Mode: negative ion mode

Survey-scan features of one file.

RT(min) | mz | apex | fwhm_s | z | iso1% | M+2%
13.52 | 127.929 | 6.7e0 | 21 | - | - | -
13.52 | 492.774 | 6.1e0 | 9 | - | - | -
13.52 | 242.877 | 4.1e0 | 9 | - | - | -
13.54 | 837.517 | 2.5e1 | 7 | - | - | -
13.54 | 114.938 | 1.0e1 | 13 | - | - | -
13.54 | 113.930 | 6.1e0 | 10 | - | - | -
13.55 | 485.284 | 2.4e1 | 7 | - | - | -
13.55 | 159.896 | 2.0e1 | 17 | - | - | -
13.55 | 927.528 | 1.4e1 | 9 | - | - | -
13.57 | 164.897 | 1.6e1 | 20 | - | - | -
13.57 | 190.891 | 4.1e0 | 6 | - | - | -
13.59 | 140.904 | 8.1e0 | 8 | - | - | -
13.59 | 288.840 | 3.0e0 | 7 | - | - | -
13.61 | 713.184 | 2.2e1 | 8 | - | - | -
13.61 | 342.857 | 1.0e1 | 19 | - | - | -
13.62 | 148.900 | 8.1e0 | 10 | - | - | -
13.62 | 102.950 | 4.1e0 | 9 | - | - | -
13.64 | 100.934 | 3.7e1 | 53 | - | - | -
13.64 | 311.174 | 2.1e1 | 20 | - | - | -
13.64 | 340.856 | 1.6e1 | 9 | - | - | -
13.66 | 737.425 | 2.7e1 | 6 | - | - | -
13.67 | 926.245 | 8.1e0 | 13 | - | - | -
13.67 | 744.954 | 3.6e0 | 8 | - | - | -
13.69 | 114.936 | 8.1e0 | 10 | - | - | -
13.69 | 145.899 | 8.1e0 | 10 | - | - | -
13.69 | 137.006 | 8.1e0 | 12 | - | - | -
13.69 | 259.825 | 4.1e0 | 4 | - | - | -
13.71 | 311.169 | 1.8e1 | 12 | - | - | -
13.71 | 340.865 | 1.3e1 | 11 | - | - | -
13.71 | 866.452 | 9.2e0 | 6 | - | - | -
13.71 | 144.895 | 8.9e0 | 6 | - | - | -
13.72 | 156.897 | 1.7e1 | 4 | - | - | -
13.72 | 113.927 | 9.1e0 | 11 | - | - | -
13.72 | 101.936 | 8.1e0 | 9 | - | - | -
13.74 | 102.932 | 8.1e0 | 13 | - | - | -
13.76 | 144.924 | 2.5e1 | 29 | - | - | -
13.76 | 925.226 | 1.5e1 | 18 | - | - | -
13.76 | 381.245 | 9.1e0 | 11 | - | - | -
13.79 | 174.866 | 1.6e1 | 19 | - | - | -
13.79 | 118.933 | 9.1e0 | 8 | - | - | -
13.79 | 137.006 | 8.1e0 | 12 | - | - | -
13.79 | 486.297 | 5.1e0 | 8 | - | - | -
13.79 | 1017.435 | 4.1e0 | 5 | - | - | -
13.81 | 713.174 | 1.2e1 | 5 | - | - | -
13.81 | 657.208 | 8.1e0 | 10 | - | - | -
13.81 | 593.153 | 5.1e0 | 10 | - | - | -
13.84 | 156.894 | 1.1e1 | 18 | - | - | -
13.84 | 158.897 | 1.1e1 | 10 | - | - | -
13.84 | 518.981 | 6.1e0 | 9 | - | - | -
13.86 | 127.930 | 8.1e0 | 14 | - | - | -
13.88 | 176.866 | 8.1e0 | 13 | - | - | -
13.89 | 101.936 | 1.4e1 | 9 | - | - | -
13.89 | 137.011 | 1.3e1 | 11 | - | - | -
13.91 | 657.235 | 1.1e1 | 6 | - | - | -
13.93 | 117.927 | 2.1e1 | 31 | - | - | -
13.93 | 161.899 | 1.1e1 | 5 | - | - | -
13.95 | 713.190 | 1.9e1 | 9 | - | - | -
13.95 | 159.897 | 1.9e1 | 13 | - | - | -
13.95 | 344.854 | 1.8e1 | 10 | - | - | -
13.96 | 653.259 | 1.1e1 | 8 | - | - | -
13.96 | 926.225 | 1.0e1 | 12 | - | - | -
13.96 | 118.929 | 7.8e0 | 16 | - | - | -
14.05 | 113.929 | 1.0e1 | 29 | - | - | -
14.06 | 114.935 | 1.3e1 | 18 | - | - | -
14.08 | 125.927 | 5.7e0 | 6 | - | - | -
14.10 | 148.900 | 4.6e0 | 8 | - | - | -
14.13 | 158.897 | 1.2e1 | 6 | - | - | -
14.13 | 143.901 | 9.1e0 | 19 | - | - | -
14.13 | 187.889 | 8.1e0 | 12 | - | - | -
14.13 | 353.206 | 7.1e0 | 16 | - | - | -
14.13 | 200.857 | 4.1e0 | 7 | - | - | -
14.15 | 113.926 | 1.1e1 | 13 | - | - | -
14.17 | 154.943 | 8.1e0 | 9 | - | - | -
14.18 | 164.898 | 1.0e1 | 7 | - | - | -
14.22 | 117.929 | 2.6e1 | 17 | - | - | -
14.22 | 134.893 | 6.5e0 | 10 | - | - | -
14.23 | 159.893 | 1.8e1 | 19 | - | - | -
14.23 | 146.896 | 9.1e0 | 11 | - | - | -
14.25 | 144.925 | 2.5e1 | 58 | - | - | -
14.25 | 183.000 | 1.1e1 | 9 | - | - | -
14.25 | 518.970 | 5.1e0 | 6 | - | - | -
14.27 | 325.189 | 1.0e1 | 6 | - | - | -
14.27 | 137.011 | 8.1e0 | 21 | - | - | -
14.32 | 161.886 | 7.1e0 | 8 | - | - | -
14.34 | 925.245 | 2.4e1 | 17 | - | - | -
14.34 | 637.141 | 1.5e1 | 7 | - | - | -
14.35 | 271.231 | 2.0e1 | 5 | - | - | -
14.40 | 160.895 | 2.0e1 | 10 | - | - | -
14.40 | 174.865 | 1.4e1 | 20 | - | - | -
14.46 | 161.893 | 1.1e1 | 8 | - | - | -
14.46 | 146.902 | 8.8e0 | 15 | - | - | -
14.47 | 117.929 | 2.4e1 | 7 | - | - | -
14.52 | 158.895 | 1.1e1 | 10 | - | - | -
14.52 | 144.892 | 8.1e0 | 9 | - | - | -
14.54 | 112.986 | 2.9e1 | 63 | - | - | -
14.56 | 713.189 | 3.1e1 | 18 | - | - | -
14.56 | 925.231 | 2.9e1 | 6 | - | - | -
14.56 | 164.894 | 9.1e0 | 7 | - | - | -
14.59 | 125.931 | 1.3e1 | 8 | - | - | -
14.59 | 143.903 | 7.2e0 | 10 | - | - | -
14.59 | 118.932 | 6.1e0 | 20 | - | - | -
14.61 | 637.150 | 9.6e0 | 8 | - | - | -
14.61 | 325.191 | 9.1e0 | 9 | - | - | -
14.63 | 113.926 | 1.4e1 | 16 | - | - | -
14.63 | 762.450 | 6.1e0 | 7 | - | - | -
14.64 | 102.931 | 6.5e0 | 14 | - | - | -
14.69 | 925.231 | 4.1e1 | 5 | - | - | -
14.69 | 123.901 | 5.5e0 | 11 | - | - | -
14.69 | 136.896 | 5.4e0 | 5 | - | - | -
14.71 | 447.260 | 2.9e1 | 18 | - | - | -
14.71 | 485.289 | 1.9e1 | 8 | - | - | -
14.73 | 156.895 | 1.2e1 | 15 | - | - | -
14.73 | 293.184 | 6.2e0 | 7 | - | - | -
14.73 | 449.334 | 6.1e0 | 9 | - | - | -
14.74 | 162.892 | 2.1e1 | 22 | - | - | -
14.76 | 486.297 | 8.7e0 | 12 | - | - | -
14.78 | 353.200 | 3.4e1 | 10 | - | - | -
14.78 | 1167.782 | 4.1e0 | 7 | - | - | -
14.80 | 182.990 | 1.2e1 | 19 | - | - | -
14.85 | 125.934 | 1.1e1 | 8 | - | - | -
14.86 | 926.243 | 2.5e1 | 5 | - | - | -
14.86 | 127.930 | 8.1e0 | 10 | - | - | -
14.88 | 353.208 | 3.4e1 | 7 | - | - | -
14.90 | 161.894 | 1.5e1 | 6 | - | - | -
14.91 | 713.187 | 3.7e1 | 11 | - | - | -
14.95 | 144.923 | 2.0e1 | 21 | - | - | -
14.97 | 101.931 | 1.3e1 | 15 | - | - | -
14.98 | 176.860 | 1.1e1 | 11 | - | - | -
15.00 | 1013.577 | 8.9e0 | 7 | - | - | -
15.02 | 353.201 | 3.3e1 | 15 | - | - | -
15.02 | 216.862 | 1.0e1 | 10 | - | - | -
15.07 | 174.864 | 1.2e1 | 14 | - | - | -
15.08 | 715.178 | 1.5e1 | 8 | - | - | -
15.08 | 134.897 | 1.2e1 | 11 | - | - | -
15.14 | 156.896 | 1.5e1 | 14 | - | - | -
15.15 | 117.927 | 4.4e1 | 17 | - | - | -
15.15 | 927.220 | 2.7e1 | 10 | - | - | -
15.15 | 240.875 | 1.0e1 | 20 | - | - | -
15.17 | 637.155 | 1.5e1 | 11 | - | - | -
15.17 | 397.236 | 6.1e0 | 12 | - | - | -
15.19 | 789.225 | 2.2e1 | 10 | - | - | -
15.19 | 118.927 | 1.7e1 | 21 | - | - | -
15.19 | 811.181 | 1.0e1 | 10 | - | - | -
15.22 | 161.894 | 1.5e1 | 13 | - | - | -
15.22 | 791.201 | 1.1e1 | 14 | - | - | -
15.24 | 805.212 | 1.5e1 | 14 | - | - | -
15.24 | 125.931 | 1.3e1 | 18 | - | - | -
15.24 | 486.280 | 8.1e0 | 10 | - | - | -
15.25 | 714.192 | 2.8e1 | 13 | - | - | -
15.25 | 199.848 | 1.3e1 | 11 | - | - | -
15.27 | 457.320 | 3.3e1 | 7 | - | - | -
15.27 | 200.856 | 1.4e1 | 13 | - | - | -
15.27 | 154.944 | 1.0e1 | 17 | - | - | -
15.29 | 789.210 | 2.0e1 | 7 | - | - | -
15.29 | 599.388 | 6.1e0 | 6 | - | - | -
15.31 | 159.896 | 2.0e1 | 39 | - | - | -
15.31 | 144.927 | 1.2e1 | 12 | - | - | -
15.36 | 156.894 | 1.7e1 | 8 | - | - | -
15.37 | 162.894 | 3.0e1 | 53 | - | - | -
15.37 | 293.176 | 1.7e1 | 6 | - | - | -
15.41 | 1002.284 | 1.7e1 | 6 | - | - | -
15.44 | 1003.252 | 1.7e1 | 7 | - | - | -
15.44 | 154.947 | 9.1e0 | 24 | - | - | -
15.46 | 114.935 | 2.7e1 | 52 | - | - | -
15.46 | 161.897 | 1.4e1 | 15 | - | - | -
15.46 | 188.887 | 7.1e0 | 10 | - | - | -
15.48 | 140.901 | 8.1e0 | 7 | - | - | -
15.51 | 1043.177 | 1.2e1 | 7 | - | - | -
15.51 | 947.232 | 1.2e1 | 10 | - | - | -
15.51 | 143.897 | 9.1e0 | 13 | - | - | -
15.54 | 425.110 | 8.1e0 | 5 | - | - | -
15.56 | 325.190 | 4.6e1 | 36 | - | - | -
15.58 | 927.238 | 3.3e1 | 63 | - | - | -
15.58 | 144.898 | 1.9e1 | 9 | - | - | -
15.59 | 117.928 | 6.0e1 | 52 | - | - | -
15.59 | 156.895 | 1.2e1 | 15 | - | - | -
15.61 | 789.222 | 1.9e1 | 9 | - | - | -
15.61 | 638.164 | 1.1e1 | 10 | - | - | -
15.65 | 169.875 | 1.1e1 | 7 | - | - | -
15.65 | 154.951 | 9.1e0 | 12 | - | - | -
15.66 | 805.204 | 1.3e1 | 9 | - | - | -
15.66 | 115.004 | 6.7e0 | 9 | - | - | -
15.68 | 325.185 | 3.3e1 | 11 | - | - | -
15.68 | 160.892 | 1.6e1 | 5 | - | - | -
15.68 | 982.272 | 9.1e0 | 8 | - | - | -
15.71 | 947.212 | 1.6e1 | 13 | 1 | 56 | -
15.73 | 613.400 | 3.2e1 | 4 | - | - | -
15.73 | 568.968 | 1.2e1 | 7 | - | - | -
15.73 | 477.180 | 9.1e0 | 7 | - | - | -
15.73 | 167.880 | 9.1e0 | 7 | - | - | -
15.73 | 1045.181 | 7.2e0 | 6 | - | - | -
15.75 | 255.233 | 2.0e1 | 6 | - | - | -
15.75 | 368.986 | 1.0e1 | 9 | - | - | -
15.76 | 485.285 | 2.8e1 | 11 | - | - | -
15.76 | 789.207 | 2.1e1 | 18 | - | - | -
15.76 | 791.192 | 1.0e1 | 8 | - | - | -
15.78 | 132.928 | 9.3e0 | 6 | - | - | -
15.80 | 735.174 | 1.1e1 | 10 | - | - | -
15.80 | 159.892 | 1.1e1 | 6 | - | - | -
15.82 | 199.133 | 2.1e1 | 3 | - | - | -
15.82 | 1003.257 | 1.6e1 | 7 | - | - | -
15.83 | 281.252 | 2.4e1 | 7 | - | - | -
15.83 | 161.893 | 1.1e1 | 13 | - | - | -
15.85 | 665.432 | 5.5e1 | 5 | - | - | -
15.85 | 927.250 | 2.7e1 | 9 | - | - | -
15.85 | 101.935 | 2.4e1 | 10 | - | - | -
15.85 | 172.960 | 9.6e0 | 8 | - | - | -
15.85 | 133.015 | 9.2e0 | 12 | - | - | -
15.85 | 299.261 | 5.1e0 | 4 | - | - | -
15.87 | 468.178 | 1.5e1 | 8 | - | - | -
15.87 | 716.196 | 1.3e1 | 7 | - | - | -
15.87 | 948.235 | 1.1e1 | 9 | - | - | -
15.87 | 154.946 | 1.0e1 | 6 | - | - | -
15.88 | 637.168 | 1.6e1 | 10 | - | - | -
15.88 | 159.895 | 1.4e1 | 11 | - | - | -
15.90 | 499.371 | 1.8e1 | 9 | - | - | -
15.90 | 293.179 | 1.7e1 | 11 | - | - | -
15.92 | 715.182 | 2.7e1 | 11 | - | - | -
15.92 | 833.190 | 1.2e1 | 11 | - | - | -
15.92 | 486.274 | 9.1e0 | 9 | - | - | -
15.92 | 116.095 | 6.2e0 | 12 | - | - | -
15.92 | 190.891 | 4.1e0 | 6 | - | - | -
15.95 | 134.898 | 2.8e1 | 6 | - | - | -
15.95 | 118.927 | 1.7e1 | 7 | - | - | -
15.95 | 133.007 | 1.2e1 | 9 | - | - | -
15.97 | 713.186 | 5.8e1 | 15 | - | - | -
15.97 | 113.927 | 3.1e1 | 40 | - | - | -
15.97 | 156.898 | 1.1e1 | 9 | - | - | -
15.97 | 146.896 | 8.1e0 | 7 | - | - | -
15.99 | 160.896 | 1.9e1 | 19 | - | - | -
16.00 | 169.876 | 1.2e1 | 13 | - | - | -
16.00 | 123.901 | 7.7e0 | 12 | - | - | -
16.02 | 714.192 | 2.5e1 | 18 | - | - | -
16.02 | 156.893 | 9.1e0 | 8 | - | - | -
16.04 | 116.191 | 1.6e1 | 6 | - | - | -
16.04 | 368.982 | 1.6e1 | 6 | - | - | -
16.04 | 116.510 | 4.1e0 | 7 | - | - | -
16.05 | 638.142 | 8.1e0 | 8 | - | - | -
16.05 | 981.261 | 7.9e0 | 10 | - | - | -
16.05 | 586.375 | 4.1e0 | 10 | - | - | -
16.10 | 134.895 | 1.9e1 | 42 | - | - | -
16.10 | 481.431 | 9.1e0 | 14 | - | - | -
16.10 | 1054.267 | 3.0e0 | 5 | - | - | -
16.12 | 200.857 | 4.2e1 | 22 | - | - | -
16.14 | 791.201 | 7.8e0 | 9 | - | - | -
16.14 | 941.265 | 4.1e0 | 7 | - | - | -
16.16 | 101.935 | 3.2e1 | 11 | - | - | -
16.16 | 715.179 | 2.3e1 | 9 | - | - | -
16.16 | 234.820 | 1.2e1 | 6 | - | - | -
16.16 | 116.793 | 6.1e0 | 6 | - | - | -
16.16 | 154.950 | 6.1e0 | 14 | - | - | -
16.17 | 216.855 | 1.5e1 | 12 | - | - | -
16.17 | 164.902 | 6.1e0 | 11 | - | - | -
16.17 | 116.445 | 3.0e0 | 8 | - | - | -
16.19 | 325.188 | 2.9e1 | 14 | - | - | -
16.19 | 144.885 | 1.0e1 | 8 | - | - | -
16.19 | 162.896 | 9.1e0 | 17 | - | - | -
16.19 | 160.899 | 5.6e0 | 21 | - | - | -
16.21 | 118.927 | 2.0e1 | 15 | - | - | -
16.21 | 953.092 | 3.0e0 | 7 | - | - | -
16.22 | 638.159 | 8.1e0 | 7 | - | - | -
16.22 | 215.850 | 4.1e0 | 7 | - | - | -
16.24 | 742.436 | 1.4e1 | 6 | - | - | -
16.24 | 368.972 | 1.1e1 | 13 | - | - | -
16.24 | 136.898 | 9.6e0 | 15 | - | - | -
16.28 | 927.233 | 1.4e1 | 12 | - | - | -
16.29 | 692.555 | 3.0e0 | 13 | - | - | -
16.31 | 425.102 | 1.0e1 | 20 | - | - | -
16.31 | 716.156 | 6.1e0 | 9 | - | - | -
16.31 | 101.188 | 5.1e0 | 8 | - | - | -
16.33 | 293.180 | 1.3e1 | 8 | - | - | -
16.33 | 421.245 | 9.1e0 | 9 | - | - | -
16.33 | 116.042 | 5.1e0 | 12 | - | - | -
16.34 | 144.923 | 2.5e1 | 62 | - | - | -
16.34 | 125.928 | 8.6e0 | 8 | - | - | -
16.34 | 142.941 | 4.1e0 | 12 | - | - | -
16.38 | 926.224 | 2.5e1 | 9 | - | - | -
16.38 | 102.936 | 1.4e1 | 33 | - | - | -
16.39 | 118.931 | 1.2e1 | 24 | - | - | -
16.41 | 383.709 | 1.3e1 | 11 | - | - | -
16.41 | 161.891 | 5.1e0 | 8 | - | - | -
16.43 | 101.933 | 3.5e1 | 67 | - | - | -
16.43 | 234.823 | 1.5e1 | 22 | - | - | -
16.43 | 236.816 | 6.1e0 | 11 | - | - | -
16.43 | 116.811 | 5.1e0 | 11 | - | - | -
16.45 | 201.858 | 2.5e1 | 36 | - | - | -
16.45 | 184.864 | 1.4e1 | 10 | - | - | -
16.45 | 228.855 | 1.1e1 | 10 | - | - | -
16.48 | 168.991 | 7.9e0 | 17 | - | - | -
16.50 | 114.937 | 1.4e1 | 9 | - | - | -
16.50 | 136.893 | 8.1e0 | 12 | - | - | -
16.50 | 599.393 | 4.1e0 | 8 | - | - | -
16.50 | 117.015 | 4.1e0 | 9 | - | - | -
16.51 | 926.242 | 1.9e1 | 6 | - | - | -
16.53 | 199.854 | 2.6e1 | 10 | - | - | -
16.53 | 383.706 | 1.4e1 | 14 | - | - | -
16.53 | 198.871 | 1.1e1 | 7 | - | - | -
16.56 | 199.854 | 2.6e1 | 10 | - | - | -
16.56 | 421.233 | 5.1e0 | 7 | - | - | -
16.58 | 116.095 | 1.4e1 | 6 | - | - | -
16.58 | 218.833 | 9.0e0 | 5 | - | - | -
16.58 | 113.250 | 6.1e0 | 7 | - | - | -
16.58 | 187.097 | 3.0e0 | 6 | - | - | -
16.60 | 117.836 | 4.1e0 | 14 | - | - | -
16.60 | 128.027 | 3.0e0 | 13 | - | - | -
16.62 | 132.992 | 1.0e1 | 6 | - | - | -
16.62 | 125.934 | 5.1e0 | 14 | - | - | -
16.63 | 113.843 | 2.0e0 | 7 | - | - | -
16.65 | 228.858 | 8.0e0 | 10 | - | - | -
16.67 | 113.990 | 1.1e1 | 6 | - | - | -
16.67 | 341.274 | 4.1e0 | 6 | - | - | -
16.67 | 146.896 | 4.1e0 | 8 | - | - | -
16.67 | 154.949 | 4.1e0 | 13 | - | - | -
16.68 | 168.989 | 1.0e1 | 14 | - | - | -
16.68 | 144.883 | 5.1e0 | 13 | - | - | -
16.68 | 117.313 | 3.1e0 | 10 | - | - | -
16.68 | 183.856 | 2.0e0 | 6 | - | - | -
16.70 | 117.033 | 7.1e0 | 9 | - | - | -
16.70 | 183.991 | 4.1e0 | 5 | - | - | -
16.70 | 638.153 | 4.1e0 | 12 | - | - | -
16.72 | 925.238 | 2.1e1 | 8 | - | - | -
16.72 | 116.436 | 3.0e0 | 6 | - | - | -
16.72 | 118.093 | 2.0e0 | 9 | - | - | -
16.73 | 116.668 | 4.1e0 | 4 | - | - | -
16.73 | 1002.274 | 4.1e0 | 7 | - | - | -
16.73 | 183.856 | 2.0e0 | 6 | - | - | -
16.75 | 125.934 | 5.1e0 | 14 | - | - | -
16.75 | 116.035 | 4.9e0 | 14 | - | - | -
16.77 | 116.436 | 3.0e0 | 6 | - | - | -
16.79 | 216.851 | 6.1e0 | 5 | - | - | -
16.79 | 116.558 | 5.1e0 | 8 | - | - | -
16.79 | 116.535 | 3.9e0 | 12 | - | - | -
16.80 | 144.927 | 1.6e1 | 8 | - | - | -
16.80 | 116.596 | 4.9e0 | 7 | - | - | -
16.80 | 119.933 | 4.1e0 | 9 | - | - | -
16.80 | 203.856 | 2.0e0 | 7 | - | - | -
16.82 | 568.969 | 6.6e0 | 6 | - | - | -
16.82 | 569.346 | 3.0e0 | 7 | - | - | -
16.82 | 501.117 | 3.0e0 | 7 | - | - | -
16.82 | 716.192 | 3.0e0 | 5 | - | - | -
16.82 | 449.313 | 2.0e0 | 9 | - | - | -
16.84 | 201.861 | 2.3e1 | 23 | - | - | -
16.85 | 926.232 | 1.5e1 | 16 | - | - | -
16.87 | 103.044 | 3.0e0 | 6 | - | - | -
16.90 | 117.359 | 4.1e0 | 7 | - | - | -
16.92 | 118.997 | 4.1e0 | 7 | - | - | -
16.94 | 102.932 | 1.1e1 | 11 | - | - | -
16.94 | 142.886 | 7.1e0 | 5 | - | - | -
16.94 | 309.182 | 6.1e0 | 9 | - | - | -
16.96 | 925.228 | 2.6e1 | 24 | - | - | -
16.96 | 343.215 | 6.1e0 | 15 | - | - | -
16.96 | 132.869 | 5.1e0 | 4 | - | - | -
16.96 | 117.680 | 4.1e0 | 9 | - | - | -
16.96 | 573.344 | 2.0e0 | 12 | - | - | -
16.97 | 113.927 | 6.2e1 | 54 | - | - | -
16.97 | 116.187 | 4.9e1 | 5 | - | - | -
16.97 | 118.927 | 1.7e1 | 7 | - | - | -
16.97 | 123.906 | 1.6e1 | 7 | - | - | -
16.97 | 713.192 | 1.5e1 | 6 | - | - | -
16.97 | 115.003 | 1.3e1 | 24 | - | - | -
16.97 | 180.842 | 1.1e1 | 8 | - | - | -
16.97 | 128.038 | 8.1e0 | 7 | - | - | -
16.97 | 267.781 | 5.1e0 | 8 | - | - | -
16.97 | 134.864 | 4.7e0 | 8 | - | - | -
16.97 | 117.711 | 3.0e0 | 9 | - | - | -
16.99 | 925.245 | 3.0e1 | 7 | - | - | -
16.99 | 397.230 | 2.2e1 | 10 | - | - | -
16.99 | 169.881 | 1.3e1 | 7 | - | - | -
16.99 | 485.280 | 1.1e1 | 8 | - | - | -
16.99 | 637.151 | 7.1e0 | 10 | - | - | -
16.99 | 453.423 | 7.1e0 | 6 | - | - | -
16.99 | 100.178 | 4.1e0 | 6 | - | - | -
17.01 | 167.879 | 9.6e0 | 14 | - | - | -
17.01 | 113.989 | 9.1e0 | 11 | - | - | -
17.02 | 518.971 | 4.1e0 | 8 | - | - | -
17.04 | 134.897 | 9.1e0 | 13 | - | - | -
17.04 | 180.835 | 3.0e0 | 6 | - | - | -
17.06 | 144.927 | 1.8e1 | 9 | - | - | -
17.07 | 228.854 | 1.0e1 | 5 | - | - | -
17.07 | 117.551 | 4.1e0 | 10 | - | - | -
17.09 | 383.706 | 7.6e0 | 10 | - | - | -
17.09 | 593.169 | 5.1e0 | 7 | - | - | -
17.11 | 201.859 | 2.1e1 | 6 | - | - | -
17.11 | 116.385 | 6.0e0 | 4 | - | - | -
17.11 | 1070.227 | 2.0e0 | 11 | - | - | -
17.13 | 199.851 | 2.6e1 | 10 | - | - | -
17.13 | 116.547 | 5.1e0 | 6 | - | - | -
17.13 | 116.469 | 4.1e0 | 7 | - | - | -
17.14 | 293.180 | 4.6e1 | 15 | - | - | -
17.14 | 518.989 | 6.1e0 | 7 | - | - | -
17.14 | 116.824 | 4.5e0 | 9 | - | - | -
17.14 | 135.969 | 4.1e0 | 8 | - | - | -
17.16 | 397.234 | 1.9e1 | 5 | - | - | -
17.16 | 144.924 | 1.7e1 | 24 | - | - | -
17.16 | 118.927 | 1.0e1 | 9 | - | - | -
17.16 | 144.883 | 7.1e0 | 5 | - | - | -
17.16 | 142.895 | 6.1e0 | 8 | - | - | -
17.16 | 166.993 | 5.1e0 | 6 | - | - | -
17.16 | 118.548 | 3.0e0 | 9 | - | - | -
17.16 | 483.049 | 2.0e0 | 7 | - | - | -
